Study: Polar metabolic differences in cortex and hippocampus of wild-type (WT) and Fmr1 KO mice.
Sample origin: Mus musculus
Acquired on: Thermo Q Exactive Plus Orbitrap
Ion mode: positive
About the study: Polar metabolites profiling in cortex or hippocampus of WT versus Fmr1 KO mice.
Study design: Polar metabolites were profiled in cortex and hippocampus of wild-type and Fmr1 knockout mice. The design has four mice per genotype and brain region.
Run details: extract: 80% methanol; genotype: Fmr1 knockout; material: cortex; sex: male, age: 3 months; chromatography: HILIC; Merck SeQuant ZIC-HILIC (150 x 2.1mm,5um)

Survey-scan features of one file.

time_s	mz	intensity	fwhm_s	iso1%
672	840.749	1.8e5	23	-
672	885.892	1.4e5	19	-
672	230.990	8.0e4	15	-
674	989.114	3.6e5	20	45
674	932.664	2.4e5	22	74
674	800.619	2.0e5	19	-
674	935.884	1.6e5	23	-
674	360.069	1.3e5	20	-
674	936.051	1.2e5	16	-
674	935.607	1.1e5	15	-
674	627.201	8.7e4	12	-
675	934.165	4.9e5	28	41
675	840.600	4.4e5	19	-
675	987.878	3.0e5	17	-
675	840.299	2.4e5	28	-
675	800.428	2.4e5	12	-
675	990.935	2.3e5	20	-
675	931.329	2.3e5	16	-
675	987.938	1.8e5	17	-
675	984.172	1.3e5	16	-
675	929.438	1.3e5	17	-
675	434.985	1.2e5	22	-
675	256.030	1.2e5	19	-
675	986.698	1.0e5	6	-
675	236.998	9.2e4	22	-
677	840.399	3.8e5	20	-
677	932.719	3.5e5	22	-
677	935.106	3.3e5	13	-
677	987.351	2.3e5	15	-
677	987.406	2.3e5	26	-
677	840.699	2.3e5	33	-
677	885.104	2.2e5	25	-
677	933.385	2.1e5	28	62
677	885.051	2.1e5	31	-
677	985.937	2.0e5	23	-
677	933.332	1.4e5	10	-
677	839.698	1.4e5	13	-
677	885.156	1.2e5	12	-
677	109.856	8.9e4	22	-
678	988.996	5.8e5	28	58
